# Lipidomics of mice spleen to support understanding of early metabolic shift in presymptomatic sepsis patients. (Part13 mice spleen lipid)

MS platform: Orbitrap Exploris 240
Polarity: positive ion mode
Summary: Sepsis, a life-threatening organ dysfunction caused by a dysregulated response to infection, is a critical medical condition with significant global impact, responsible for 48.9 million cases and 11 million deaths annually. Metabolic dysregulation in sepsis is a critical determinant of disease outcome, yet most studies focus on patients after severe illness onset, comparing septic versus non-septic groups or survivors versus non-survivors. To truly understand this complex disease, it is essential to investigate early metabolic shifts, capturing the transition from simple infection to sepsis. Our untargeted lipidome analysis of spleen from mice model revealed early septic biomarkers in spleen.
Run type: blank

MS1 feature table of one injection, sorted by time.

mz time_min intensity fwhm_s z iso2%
446.121 2.32 3.6e5 6 - -
535.400 2.32 1.5e5 5 2 -
494.173 2.33 2.5e5 4 1 22
524.416 2.34 3.3e5 5 1 -
874.484 2.36 4.5e5 5 1 47
608.474 2.36 2.6e5 4 1 -
519.139 2.37 1.8e6 5 1 30
494.405 2.37 1.3e6 4 1 -
480.157 2.37 6.0e5 5 1 31
547.083 2.37 4.6e5 4 1 23
623.064 2.37 3.2e5 5 1 30
704.192 2.38 7.0e5 5 1 51
725.278 2.38 5.8e5 7 1 34
464.131 2.38 3.7e5 5 - -
465.128 2.38 2.0e5 7 - -
669.156 2.38 1.5e5 4 1 45
554.444 2.38 1.5e5 4 - -
597.116 2.40 6.2e5 5 1 41
579.105 2.40 2.8e5 7 1 36
642.174 2.40 1.7e5 5 1 32
732.224 2.40 1.4e5 5 1 42
480.390 2.41 2.6e5 4 1 -
564.447 2.42 2.1e5 5 1 -
718.172 2.42 1.9e5 4 1 48
506.442 2.42 1.7e5 5 1 -
690.141 2.43 1.1e6 4 1 46
450.379 2.43 6.0e5 4 1 -
433.352 2.43 2.5e5 4 1 -
582.208 2.44 1.7e6 5 1 30
447.099 2.44 1.3e6 5 1 26
559.132 2.44 6.1e5 4 1 36
575.106 2.44 4.5e5 4 1 45
357.050 2.44 1.4e5 5 - -
459.416 2.45 1.4e6 5 1 5
431.384 2.45 1.1e6 5 1 -
228.196 2.45 1.1e6 5 1 -
445.400 2.45 5.5e5 5 1 -
244.191 2.45 4.4e5 5 1 -
250.178 2.45 3.6e5 5 - -
226.180 2.45 2.3e5 5 - -
408.308 2.45 2.1e5 5 1 -
211.169 2.45 1.9e5 4 - -
424.283 2.45 1.8e5 4 - -
484.436 2.46 1.9e5 5 1 -
209.154 2.46 1.5e5 5 - -
214.918 2.48 2.3e5 39 - -
406.353 2.50 1.7e5 5 1 -
389.326 2.50 1.5e5 5 - -
704.191 2.52 3.9e5 5 1 52
334.311 2.54 1.5e5 4 1 -
614.143 2.57 8.1e5 5 1 39
597.116 2.57 5.4e5 5 1 46
469.081 2.61 1.3e6 4 1 27
447.100 2.61 1.1e6 5 1 24
429.089 2.61 8.1e5 5 1 21
547.403 2.61 6.0e5 4 1 -
464.126 2.61 5.7e5 5 1 24
485.055 2.61 4.1e5 4 1 34
474.313 2.61 2.8e5 5 1 -
519.371 2.62 1.8e5 4 1 -
519.139 2.66 6.2e5 5 1 28
340.394 2.66 3.3e5 5 1 -
704.190 2.66 2.3e5 5 - -
461.115 2.66 1.4e5 4 1 20
410.399 2.68 1.4e6 4 1 5
690.141 2.70 3.4e5 4 1 46
454.426 2.74 1.5e5 5 1 -
614.179 2.75 3.3e5 5 1 45
582.208 2.81 6.0e5 5 1 35
478.410 2.81 1.9e5 5 - -
559.132 2.82 1.4e5 6 1 34
415.342 2.83 4.0e5 5 1 -
455.334 2.83 4.0e5 5 1 -
450.379 2.83 1.7e5 5 1 -
615.144 2.87 1.7e5 3 - -
359.029 2.92 2.0e6 7 - -
644.209 2.92 1.8e6 5 - -
672.205 2.93 2.1e6 5 - -
577.126 2.93 1.4e6 6 - -
375.096 2.94 1.3e6 6 - -
281.052 2.95 2.0e6 5 - -
268.978 2.95 2.0e6 6 - -
248.059 2.95 1.6e6 6 - -
643.210 2.97 1.4e6 8 - -
224.128 2.98 2.1e6 7 - -
227.022 2.98 1.7e6 5 - -
655.206 2.99 9.8e5 3 - -
764.159 3.01 6.2e5 3 - -
300.145 3.02 4.9e5 10 - -
1050.553 3.02 3.8e5 2 - -
288.922 3.02 2.3e5 7 - -
312.362 3.03 1.1e6 5 - -
443.268 3.03 7.3e5 3 - -
994.490 3.03 3.5e5 3 - -
642.175 3.03 3.5e5 5 1 49
239.149 3.03 2.1e5 41 - -
452.395 3.03 2.0e5 41 - -
747.592 3.04 1.0e6 3 - -
681.495 3.04 5.5e5 3 2 -
579.105 3.04 4.4e5 4 1 -
